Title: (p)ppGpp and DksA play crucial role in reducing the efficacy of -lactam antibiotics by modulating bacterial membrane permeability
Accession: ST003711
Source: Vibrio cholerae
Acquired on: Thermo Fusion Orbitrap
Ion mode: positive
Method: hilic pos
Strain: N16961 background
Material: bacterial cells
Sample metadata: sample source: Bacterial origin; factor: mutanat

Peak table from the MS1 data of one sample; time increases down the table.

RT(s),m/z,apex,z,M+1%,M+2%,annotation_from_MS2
82,452.2772,2.3e6,1,23,-,LPE 16:1; C21H42NO7P [M+H]+
82,454.2928,2.1e6,1,20,-,
82,356.3523,1.7e6,1,24,-,
82,480.3085,1.1e6,1,23,-,LPE 18:1; C23H46NO7P [M+H]+
82,246.2428,8.7e5,1,14,-,C14H32NO2+
82,318.3003,7.5e5,1,20,-,
82,636.4600,7.3e5,1,31,8,PE 28:0; C33H66NO8P [M+H]+
82,284.3312,4.1e5,-,-,-,C19H42N+
82,693.5272,3.8e5,1,34,4,
82,346.3315,3.6e5,1,17,-,
82,374.3629,3.3e5,-,-,-,
82,286.3105,2.9e5,-,-,-,
82,343.2957,2.6e5,-,-,-,
82,258.2792,2.5e5,-,-,-,
82,706.5021,2.4e5,1,43,-,
82,371.3269,2.3e5,1,23,-,Myristamidopropyl betaine; C21H43N2O3 [M]+
82,726.4469,2.2e5,1,37,-,
82,318.3155,2.1e5,-,-,-,
82,634.4443,2.0e5,1,40,-,
82,704.4859,2.0e5,1,49,-,
82,314.3418,1.8e5,-,-,-,
82,426.2616,1.6e5,-,-,-,
82,732.5174,1.6e5,1,54,-,
82,494.5659,1.5e5,1,32,-,
82,402.3943,1.4e5,-,-,-,
82,342.3731,1.2e5,-,-,-,
82,242.2842,1.2e5,-,-,-,
82,335.2540,1.1e5,-,-,-,
82,362.7589,1.1e5,2,51,-,
82,523.4723,1.1e5,1,47,-,
82,504.3481,1.0e5,2,81,-,
82,628.8846,9.8e4,-,-,-,
82,400.3787,9.8e4,-,-,-,
82,650.3960,9.5e4,2,46,-,
82,672.4093,9.3e4,2,69,-,
82,581.2398,9.3e4,-,-,-,
82,482.3243,9.0e4,-,-,-,
82,755.4810,8.7e4,-,-,-,
82,306.2641,8.7e4,1,28,-,
82,678.4712,8.7e4,1,45,-,
82,288.2899,8.2e4,-,-,-,
82,584.3566,8.0e4,2,37,-,
82,244.2635,8.0e4,-,-,-,
82,606.3692,7.8e4,2,65,-,
82,476.3067,7.8e4,-,-,-,
82,680.4873,7.5e4,-,-,-,
82,628.3834,7.3e4,1,32,-,
82,372.2436,7.2e4,-,-,-,
82,432.2804,6.9e4,-,-,-,
82,388.2540,6.8e4,-,-,-,
84,728.4629,5.0e5,1,35,4,
84,702.4471,4.1e5,1,45,8,C35H70KNO8P+
84,230.2479,3.6e5,1,13,-,
84,700.4308,9.1e4,1,41,-,
84,490.2334,8.1e4,-,-,-,
86,288.2534,1.2e5,1,18,-,
88,340.2597,1.5e6,1,19,2,C18H34N3O3+
88,227.1755,1.4e6,1,13,1,C12H23N2O2+
88,453.3437,1.0e6,1,26,3,C24H45N4O4+
88,566.4276,6.3e5,1,31,6,
88,285.2286,5.0e5,1,15,-,
88,265.1313,3.6e5,1,13,6,
88,378.2154,3.3e5,1,18,7,
88,491.2995,2.4e5,1,27,7,
88,398.3127,2.1e5,1,19,-,
88,604.3836,1.4e5,1,35,-,
88,298.0969,1.3e5,1,13,-,5'-methylthioadenosine; C11H15N5O3S [M+H]+
88,136.9402,1.2e5,-,-,-,
88,470.3702,1.0e5,1,24,-,
88,511.3967,8.6e4,1,33,-,
89,434.3127,8.7e4,1,28,-,
91,123.0554,3.3e6,1,6,-,C6H7N2O+
91,738.5281,7.9e4,1,35,8,PG 32:1; C38H73O10P [M+NH4]+
96,740.4031,7.0e4,1,42,-,
98,112.8958,1.6e5,-,-,-,
102,330.3367,3.3e5,-,-,-,C20H44NO2+
102,79.0214,1.7e5,-,-,-,
104,302.3055,5.8e5,1,18,-,
104,754.9258,8.0e4,-,-,-,
104,752.9287,7.2e4,-,-,-,
105,318.3003,8.5e4,-,-,-,
105,522.5973,8.1e4,1,40,9,
107,275.2775,4.6e5,1,7,-,
107,311.0986,1.1e5,1,14,-,C12H15N4O6+
111,168.0655,1.1e5,1,11,-,C8H10NO3+
111,265.1961,1.1e5,2,32,-,
111,158.0812,6.8e4,-,-,-,
112,176.0918,1.2e5,1,8,-,C7H14NO4+
112,739.9876,6.8e4,-,-,-,
120,218.2116,5.5e5,1,13,1,
120,733.9962,3.2e5,1,7,83,
120,737.9904,1.6e5,-,-,-,
121,730.0021,1.4e5,1,7,-,
123,480.3086,7.7e4,1,25,-,LPE 18:1; C23H46NO7P [M+H]+
127,454.2929,1.6e5,1,21,-,LPE 16:0; C21H44NO7P [M+H]+
128,731.9991,2.7e5,-,-,-,
128,452.2772,1.4e5,1,24,4,LPE 16:1; C21H42NO7P [M+H]+
130,662.0607,6.9e4,1,7,-,
132,499.0570,1.7e5,-,-,-,
132,658.0667,8.4e4,-,-,-,
132,609.0575,7.0e4,-,-,-,
134,332.3314,2.6e6,1,24,3,C23H42N [M]+
135,552.0603,3.5e5,-,-,-,
135,553.0588,2.9e5,-,-,-,
135,393.0506,1.7e5,-,-,-,
137,554.0573,2.8e5,1,55,39,
137,551.0618,2.2e5,-,-,-,
137,716.0607,2.1e5,-,-,-,
137,446.0538,1.8e5,1,20,62,
137,342.0444,1.8e5,-,-,-,
137,550.0632,1.5e5,-,-,-,
137,873.0750,1.4e5,-,-,-,
137,874.0735,1.4e5,1,79,64,
137,501.0540,1.3e5,1,8,48,
137,497.0599,1.3e5,1,17,-,
137,605.0636,1.2e5,1,63,91,
137,872.0765,1.0e5,-,-,-,
137,660.0637,9.2e4,1,11,-,
139,713.0673,4.0e6,1,8,80,
139,711.0703,3.5e6,1,8,-,
139,717.0612,1.8e6,1,6,43,
139,709.0732,1.8e6,1,8,-,
139,338.0503,5.2e5,-,-,-,
139,285.0471,4.8e5,-,-,-,
139,340.0474,4.3e5,-,-,-,
139,707.0759,4.2e5,1,6,-,
139,287.0441,3.0e5,-,-,-,
139,283.0500,2.9e5,-,-,-,
139,336.0532,2.6e5,-,-,-,
139,721.0549,2.4e5,-,-,-,
139,177.0435,2.2e5,-,-,-,
139,179.0406,2.1e5,-,-,-,
139,391.0535,1.7e5,-,-,-,
139,444.0567,1.6e5,-,-,-,
139,289.0411,9.7e4,-,-,-,
139,395.0477,8.4e4,-,-,-,
139,871.0780,8.1e4,-,-,-,
144,304.3000,7.6e6,1,22,2,C21H38N [M]+
146,326.1097,1.1e6,1,14,1,
146,738.5278,4.5e5,1,43,-,PG 32:1; C38H73O10P [M+NH4]+
146,764.5434,2.3e5,1,44,14,PG 34:2; C40H75O10P [M+NH4]+
146,688.4911,2.0e5,1,41,-,
146,736.5121,1.2e5,1,35,-,
146,152.0567,9.6e4,-,-,-,
147,393.2862,5.0e6,1,23,2,
147,376.2596,8.8e5,1,22,-,
147,434.3126,8.3e5,1,23,-,
147,690.5069,4.1e5,1,40,7,
147,716.5224,1.8e5,1,45,-,PE 34:2; C39H74NO8P [M+H]+
147,432.2381,1.6e5,1,28,-,
147,449.3486,1.6e5,-,-,-,
147,549.4878,1.1e5,1,40,-,
147,290.2690,1.1e5,1,14,-,
147,274.2740,1.0e5,1,18,-,
147,415.2116,9.9e4,-,-,-,
147,754.9256,7.4e4,-,-,-,
147,759.4573,7.1e4,1,45,-,
147,231.1703,7.0e4,1,15,-,C11H23N2O3+
149,124.0394,3.0e6,1,6,-,C6H6NO2+
149,136.0619,2.6e5,1,9,-,Adenine; C5H5N5 [M+H]+
151,284.3312,7.1e4,1,19,-,
153,137.0459,4.1e6,1,5,-,
153,273.0843,1.3e5,1,11,-,C10H9N8O2+
156,175.0018,1.1e6,1,6,8,
156,159.0278,1.6e5,1,7,-,
160,286.3105,7.1e4,1,19,-,
160,256.2999,6.8e4,1,16,-,C17H38N+
163,364.0654,2.4e5,-,-,-,
165,268.1043,1.1e6,1,11,-,
169,246.2064,9.9e4,1,15,-,
171,80.0496,1.2e5,-,-,-,C5H6N+
171,372.2435,1.0e5,1,28,-,
171,166.0724,8.7e4,1,8,-,
172,258.2792,1.5e5,1,18,-,
174,393.2862,1.6e6,1,23,2,
174,738.5282,1.5e5,1,42,-,PG 32:1; C38H73O10P [M+NH4]+
174,434.3127,1.5e5,1,20,-,
174,414.2154,1.5e5,1,23,-,
174,376.2595,1.4e5,1,23,-,C21H34N3O3+
174,432.2381,8.0e4,-,-,-,
174,764.5435,7.3e4,1,48,-,
176,314.0638,2.0e6,1,12,7,
176,276.1080,1.8e6,1,12,1,C11H18NO7+
176,298.0898,3.5e5,1,11,-,
176,334.1609,2.9e5,1,15,-,
176,321.1657,1.6e5,-,-,-,C13H25N2O7+
176,589.1643,1.5e5,-,-,-,
176,352.0196,1.2e5,-,-,-,
176,573.1903,1.2e5,-,-,-,C22H34N2NaO14+
178,74.0966,9.0e4,-,-,-,
185,302.1964,7.7e6,1,16,1,
185,220.1180,2.6e5,-,-,-,pantothenic acid; C9H17NO5 [M+H]+
185,258.1700,1.8e5,1,15,-,C13H24NO4+
188,223.0939,2.3e6,1,9,-,C8H11N6O2+
188,402.2123,7.5e4,-,-,-,
190,112.0507,3.6e6,1,4,-,
190,139.0503,1.8e6,1,6,-,Urocanic acid; C6H6N2O2 [M+H]+
190,230.2480,1.4e6,1,15,-,
190,259.1653,7.6e4,-,-,-,
192,150.0065,3.3e5,1,5,8,
